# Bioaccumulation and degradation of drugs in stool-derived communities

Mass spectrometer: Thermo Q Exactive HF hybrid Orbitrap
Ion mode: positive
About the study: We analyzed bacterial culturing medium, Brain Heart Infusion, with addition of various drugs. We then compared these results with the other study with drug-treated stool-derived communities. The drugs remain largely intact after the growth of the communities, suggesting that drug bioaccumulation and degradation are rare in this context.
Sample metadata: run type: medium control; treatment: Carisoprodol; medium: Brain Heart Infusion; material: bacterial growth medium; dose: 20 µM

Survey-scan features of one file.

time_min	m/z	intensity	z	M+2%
3.02	287.6727	5.4e5	-	-
3.02	525.3151	5.0e5	-	-
3.02	244.1240	4.9e5	-	-
3.02	803.3784	4.6e5	-	-
3.02	489.2252	4.5e5	-	-
3.02	418.2047	4.3e5	-	-
3.02	448.2402	3.8e5	-	-
3.02	459.2564	3.8e5	-	-
3.02	411.2466	3.6e5	-	-
3.02	484.2642	3.4e5	-	-
3.03	397.2561	4.6e6	1	-
3.03	591.2941	4.2e6	2	-
3.03	387.7127	2.4e6	2	-
3.03	199.1316	2.0e6	2	-
3.03	201.6449	1.4e6	2	-
3.03	325.1477	1.3e6	2	-
3.03	376.2192	1.2e6	-	-
3.03	551.2314	1.2e6	1	-
3.03	404.2272	1.2e6	2	-
3.03	271.1039	1.2e6	-	-
3.03	332.1932	1.1e6	-	-
3.03	213.2075	9.2e5	-	-
3.03	273.1737	6.7e5	-	-
3.03	618.3096	6.6e5	-	-
3.03	489.1147	6.1e5	-	-
3.03	298.6852	5.3e5	-	-
3.03	315.6880	4.6e5	-	-
3.03	307.2056	4.1e5	-	-
3.03	238.1552	3.7e5	-	-
3.03	294.6895	3.5e5	-	-
3.03	321.2084	3.5e5	-	-
3.03	356.1934	3.5e5	-	-
3.03	542.7737	3.4e5	-	-
3.03	280.1695	3.3e5	-	-
3.04	290.1460	3.8e6	-	-
3.04	289.1620	3.4e6	1	28
3.04	295.1502	1.3e6	1	-
3.04	335.1926	1.3e6	-	-
3.04	252.1626	8.2e5	2	-
3.04	391.1941	8.1e5	-	-
3.04	402.2826	6.9e5	-	-
3.04	383.2403	6.8e5	1	-
3.04	526.7731	6.6e5	2	-
3.04	258.6789	5.2e5	-	-
3.04	319.1728	5.2e5	-	-
3.04	309.6947	5.0e5	-	-
3.04	294.6768	4.1e5	-	-
3.04	325.1669	4.0e5	-	-
3.04	366.2124	3.9e5	-	-
3.04	265.6743	3.9e5	-	-
3.04	434.2236	3.4e5	-	-
3.04	419.1895	3.4e5	-	-
3.04	186.0162	3.3e5	-	-
3.04	286.6851	3.3e5	-	-
3.04	404.2141	4.0e6	1	-
3.04	517.3348	2.9e6	1	-
3.04	518.2654	2.1e6	2	-
3.04	362.2037	2.1e6	-	-
3.04	363.1876	1.4e6	1	-
3.04	374.2765	1.3e6	1	-
3.04	187.6418	1.0e6	-	-
3.04	380.2031	9.5e5	1	-
3.04	432.2206	9.3e5	-	-
3.04	272.6821	5.1e5	-	-
3.04	347.1678	3.6e5	-	-
3.04	433.2409	3.4e5	-	-
3.05	146.1653	1.9e6	-	-
3.05	266.1662	1.5e6	2	-
3.05	173.1342	9.9e5	-	-
3.05	237.1636	9.5e5	-	-
3.05	391.1820	7.0e5	-	-
3.05	252.1693	6.5e5	-	-
3.05	623.2159	6.2e5	-	-
3.05	476.7106	4.6e5	-	-
3.05	419.2136	4.5e5	2	-
3.06	349.1721	2.1e6	1	-
3.06	390.1986	1.6e6	-	-
3.06	238.1657	8.5e5	2	-
3.06	551.1952	6.3e5	-	-
3.06	377.1668	6.0e5	-	-
3.06	518.2468	5.8e5	-	-
3.06	388.7131	5.2e5	-	-
3.06	401.8952	4.8e5	3	-
3.06	401.2632	4.7e5	-	-
3.06	308.1586	4.6e5	-	-
3.06	410.2140	4.2e5	-	-
3.06	291.1555	4.1e5	-	-
3.06	321.1769	3.4e5	-	-
3.06	293.1358	3.3e5	-	-
3.06	491.7884	1.8e6	2	-
3.06	259.6275	1.4e6	-	-
3.06	300.1976	5.3e5	2	-
3.06	515.2637	4.6e5	2	-
3.06	236.1557	4.5e5	-	-
3.06	400.2670	3.4e5	-	-
3.06	250.1590	3.3e5	-	-
3.07	328.1945	8.3e5	3	-
3.07	420.7147	6.5e5	2	-
3.07	587.3101	5.3e5	2	-
3.07	200.6371	5.3e5	-	-
3.07	156.5927	4.9e5	-	-
3.07	373.1777	4.6e5	-	-
3.08	90.0554	2.6e6	-	-
3.08	380.2172	6.6e5	2	-
3.08	484.7805	3.5e5	2	-
3.08	151.0354	1.1e6	1	17
3.08	187.6293	7.4e5	-	-
3.08	142.5897	5.7e5	-	-
3.08	201.6324	4.5e5	-	-
3.09	173.6262	4.2e5	-	-
3.09	261.0373	3.9e5	-	-
3.10	166.1138	1.5e6	2	-
3.10	152.1107	9.7e5	2	-
3.10	352.1177	9.1e5	-	-
3.10	346.2452	6.1e5	1	-
3.10	312.1781	5.6e5	-	-
3.10	216.6321	4.6e5	-	-
3.10	477.7728	4.4e5	2	-
3.10	202.6346	4.2e5	-	-
3.10	374.2512	3.7e5	-	-
3.11	275.2080	3.7e6	1	-
3.11	303.2142	2.6e6	1	-
3.11	376.2558	4.5e5	-	-
3.11	230.1432	3.7e5	-	-
3.11	216.1399	3.5e5	-	-
3.11	266.6583	1.4e6	2	-
3.11	532.3093	7.2e5	1	-
3.11	412.2305	5.0e5	-	-
3.11	362.2401	4.0e5	-	-
3.12	332.2296	3.4e5	-	-
3.13	357.6937	8.3e5	2	-
3.13	118.0654	1.7e6	-	-
3.14	380.2353	4.7e5	2	-
3.15	426.2231	1.4e6	2	-
3.15	322.1750	5.3e5	2	-
3.15	284.4846	4.3e5	3	-
3.15	308.2181	3.8e5	-	-
3.16	390.7046	2.2e6	2	-
3.16	260.8055	4.9e5	3	-
3.18	90.0554	3.7e6	-	-
3.19	61.0402	5.0e5	-	-
3.24	203.2231	4.9e5	-	-
3.27	118.0654	2.2e6	-	-
3.27	104.0711	1.2e6	-	-
3.27	129.1388	4.2e5	-	-
3.28	90.0554	4.0e6	-	-
3.28	167.0129	8.4e5	-	-
3.29	72.0813	2.2e6	-	-
3.32	118.0654	2.1e6	-	-
3.32	125.9864	9.6e5	-	-
3.32	214.1008	4.1e5	-	-
3.34	426.2229	6.7e5	2	-
3.34	102.0553	6.9e5	-	-
3.35	86.0605	1.1e6	-	-
3.35	242.9826	3.3e5	-	-
3.36	114.0916	1.3e6	-	-
3.36	95.0495	6.8e5	1	-
3.36	214.1014	4.0e5	-	-
3.36	74.0969	1.7e6	-	-
3.38	60.0450	1.3e6	-	-
3.38	118.0654	2.3e6	-	-
3.38	159.9692	4.7e5	-	-
3.38	113.9639	4.2e5	-	-
3.40	100.0760	1.3e6	-	-
3.41	60.0450	1.2e6	-	-
3.42	72.0813	2.2e6	-	-
3.44	72.0813	2.1e6	-	-
3.44	215.0163	3.6e5	-	-
3.45	60.0450	1.3e6	-	-
3.45	214.0802	3.3e5	-	-
3.46	74.0969	1.6e6	-	-
3.50	100.0760	1.2e6	-	-
3.51	118.0654	2.2e6	-	-
3.53	72.0813	2.1e6	-	-
3.57	100.0760	1.1e6	-	-
3.57	72.0813	2.0e6	-	-
3.57	74.0971	9.9e5	-	-
3.57	61.0403	9.8e5	-	-
3.60	60.0450	1.5e6	-	-
3.63	104.0709	1.2e6	-	-
3.63	88.1125	7.0e5	-	-
3.63	537.5356	4.7e5	1	-
3.64	72.0813	2.0e6	-	-
3.66	86.0605	7.9e5	-	-
3.67	61.0403	9.9e5	-	-
3.69	61.0402	1.3e6	-	-
3.69	60.0450	1.8e6	-	-
3.69	565.5669	5.2e5	-	-
3.71	100.0760	1.2e6	-	-
3.71	88.1125	8.0e5	-	-
3.74	60.0450	1.9e6	-	-
3.76	84.0812	7.7e5	-	-
